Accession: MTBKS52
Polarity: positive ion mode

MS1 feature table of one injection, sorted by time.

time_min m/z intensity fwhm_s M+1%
1.49 187.025 1.7e1 4 -
1.50 113.023 5.1e1 7 -
1.50 125.023 4.6e1 7 -
1.50 405.982 3.7e1 6 -
1.50 588.069 2.2e1 3 -
1.51 449.968 5.3e1 5 -
1.51 143.033 5.0e1 9 -
1.51 141.017 4.0e1 7 -
1.51 115.036 1.6e1 8 -
1.51 123.008 1.5e1 6 -
1.51 222.061 6.6e1 7 -
1.51 322.082 2.7e1 8 -
1.51 544.074 2.3e1 5 -
1.52 175.022 2.4e1 5 -
1.53 157.012 5.4e1 7 13
1.53 147.026 2.5e1 6 -
1.53 588.055 2.5e1 6 -
1.53 382.074 1.7e1 4 -
1.54 111.010 4.0e1 8 -
1.55 287.983 2.1e1 4 -
1.56 187.110 1.3e1 3 -
1.57 104.107 1.7e1 9 -
1.58 229.153 3.7e1 12 -
1.58 128.951 3.0e1 14 -
1.58 215.012 2.8e1 3 -
1.58 291.954 1.7e1 3 -
1.59 381.077 5.5e1 3 -
1.59 185.004 1.4e1 6 -
1.60 201.955 2.9e1 4 -
1.60 396.037 1.8e1 5 -
1.61 130.965 3.2e1 11 -
1.66 189.033 1.5e1 4 -
1.66 186.956 1.4e1 4 -
1.67 188.091 1.7e1 8 -
1.67 141.958 5.3e1 15 -
1.67 139.006 1.4e1 4 -
1.68 158.960 4.9e1 12 -
1.68 228.967 4.9e1 5 -
1.68 338.090 2.5e1 3 -
1.69 211.959 2.2e1 5 -
1.71 143.954 2.3e1 7 -
1.73 114.972 1.2e1 6 -
1.74 170.081 3.8e1 6 -
1.74 143.030 1.6e1 9 -
1.76 127.037 2.0e1 16 -
1.77 124.047 6.4e1 4 -
1.77 484.107 1.4e1 3 -
1.78 615.153 1.7e1 5 -
1.79 172.061 3.3e1 4 -
1.79 290.567 2.4e1 3 -
1.79 568.133 2.4e1 3 -
1.80 556.122 3.5e1 4 -
1.80 278.567 2.7e1 4 -
1.81 145.054 1.2e1 5 -
1.83 229.153 6.5e1 10 22
1.83 158.961 5.7e1 5 -
1.83 141.959 4.5e1 5 -
1.83 241.157 4.3e1 4 -
1.83 245.070 2.2e1 3 -
1.84 186.961 2.0e1 5 -
1.84 292.034 1.9e1 4 -
1.84 117.935 1.5e1 3 -
1.84 205.033 5.6e1 5 -
1.84 145.011 2.8e1 5 -
1.86 538.131 6.7e1 5 30
1.86 159.026 3.1e1 8 -
1.86 113.960 2.6e1 3 -
1.87 183.086 7.5e1 3 -
1.87 119.048 4.3e1 3 -
1.87 243.041 3.3e1 5 -
1.88 298.566 7.2e1 3 -
1.88 147.044 7.0e1 4 -
1.88 166.058 5.3e1 4 -
1.88 275.566 4.5e1 5 -
1.88 409.085 4.2e1 5 -
1.88 114.068 1.3e1 3 -
1.89 189.956 6.1e1 3 -
1.89 275.560 4.8e1 5 -
1.89 259.041 4.7e1 5 -
1.89 217.949 4.2e1 3 -
1.89 219.048 3.8e1 6 -
1.89 486.111 3.0e1 3 -
1.89 215.980 1.7e1 4 -
1.89 221.093 3.0e1 4 -
1.89 189.952 3.0e1 4 -
1.89 199.942 1.5e1 4 -
1.90 247.125 2.4e1 2 -
1.91 241.154 5.2e1 9 -
1.92 142.046 3.7e1 4 -
1.95 133.107 5.2e1 2 -
1.97 260.164 4.4e1 4 -
1.97 121.065 3.3e1 2 -
2.00 229.154 4.8e1 3 -
2.00 141.958 4.7e1 9 -
2.00 702.127 2.2e1 4 -
2.01 649.209 2.1e1 2 -
2.02 116.069 4.8e1 5 -
2.02 233.152 3.6e1 2 -
2.04 133.103 6.3e1 3 -
2.04 258.147 2.5e1 5 -
2.04 474.216 1.7e1 3 -
2.08 130.965 3.9e1 9 -
2.08 239.103 2.1e1 3 -
2.09 241.152 2.7e1 5 -
2.11 112.960 1.3e1 4 -
2.12 334.159 6.6e1 4 -
2.13 186.957 2.8e1 11 -
2.14 111.019 1.3e1 4 -
2.15 422.116 3.4e1 3 -
2.17 478.106 4.3e1 4 -
2.19 128.953 4.4e1 25 -
2.20 175.089 1.3e1 4 -
2.21 130.967 5.2e1 20 -
2.22 150.052 2.1e1 5 -
2.22 173.077 1.4e1 3 -
2.25 268.097 1.3e1 3 -
2.27 335.133 7.0e1 2 -
2.27 203.138 4.5e1 3 -
2.27 151.096 3.8e1 4 -
2.27 159.965 1.5e1 2 -
2.32 141.959 5.6e1 9 -
2.32 189.122 3.6e1 2 -
2.33 286.137 1.6e1 4 -
2.33 203.047 1.4e1 5 -
2.33 130.049 1.4e1 4 -
2.33 143.956 1.3e1 2 -
2.33 112.956 1.3e1 6 -
2.36 186.959 2.7e1 4 -
2.36 114.967 1.4e1 4 -
2.41 111.018 1.9e1 9 -
2.41 535.143 1.9e1 3 -
2.41 145.931 1.6e1 3 -
2.42 321.093 2.1e1 4 -
2.43 114.972 1.9e1 5 -
2.43 103.079 1.5e1 5 -
2.44 305.121 5.1e1 3 -
2.44 171.024 1.9e1 5 -
2.44 179.045 1.9e1 8 -
2.44 112.961 1.4e1 6 -
2.46 247.132 6.6e1 3 -
2.46 128.951 4.4e1 12 -
2.46 138.055 2.1e1 3 -
2.47 186.953 2.5e1 7 -
2.48 130.967 5.4e1 46 -
2.48 145.927 1.7e1 4 -
2.49 434.151 1.9e1 3 -
2.50 220.966 1.3e1 2 -
2.51 247.961 4.9e1 4 -
2.52 189.955 5.0e1 3 -
2.55 131.049 4.7e1 4 -
2.55 103.054 1.8e1 3 -
2.55 121.083 6.7e1 3 -
2.57 188.038 2.0e1 3 -
2.58 179.065 5.2e1 3 -
2.59 379.162 3.9e1 3 -
2.59 186.958 3.2e1 13 -
2.60 434.152 5.1e1 3 -
2.60 145.931 1.6e1 13 -
2.60 114.970 1.5e1 6 -
2.61 368.098 5.7e1 4 -
2.61 141.959 4.8e1 19 -
2.61 206.050 2.0e1 3 -
2.62 111.019 2.0e1 7 -
2.65 373.010 1.3e1 4 -
2.66 203.137 5.1e1 3 -
2.66 249.127 2.0e1 4 -
2.66 195.122 4.1e1 2 -
2.66 227.100 2.8e1 4 -
2.68 123.043 2.6e1 4 -
2.71 422.157 5.6e1 3 -
2.71 111.022 1.7e1 7 -
2.71 242.103 6.3e1 3 -
2.72 171.999 1.2e1 4 -
2.73 173.125 2.5e1 2 -
2.73 114.969 1.3e1 4 -
2.73 382.177 1.2e1 4 -
2.76 128.952 5.3e1 32 -
2.78 331.000 4.5e1 3 -
2.81 114.972 1.8e1 4 -
2.82 117.938 1.4e1 4 -
2.85 203.139 6.7e1 2 -
2.85 254.086 4.4e1 3 -
2.85 331.001 3.2e1 3 -
2.86 132.100 1.5e1 3 -
2.88 141.960 4.6e1 25 -
2.88 112.958 1.4e1 4 -
2.89 235.146 3.6e1 3 -
2.89 117.933 1.4e1 3 -
2.90 186.959 2.7e1 5 -
2.90 158.000 1.3e1 5 -
2.91 229.156 2.1e1 4 -
2.91 114.975 1.2e1 5 -
2.92 342.201 1.4e1 4 -
2.93 135.101 5.1e1 3 -
2.93 335.115 3.3e1 4 -
2.93 314.179 3.3e1 3 -
2.93 328.194 2.7e1 4 -
2.95 168.066 1.9e1 4 -
2.95 159.965 1.3e1 5 -
2.98 114.974 1.3e1 4 -
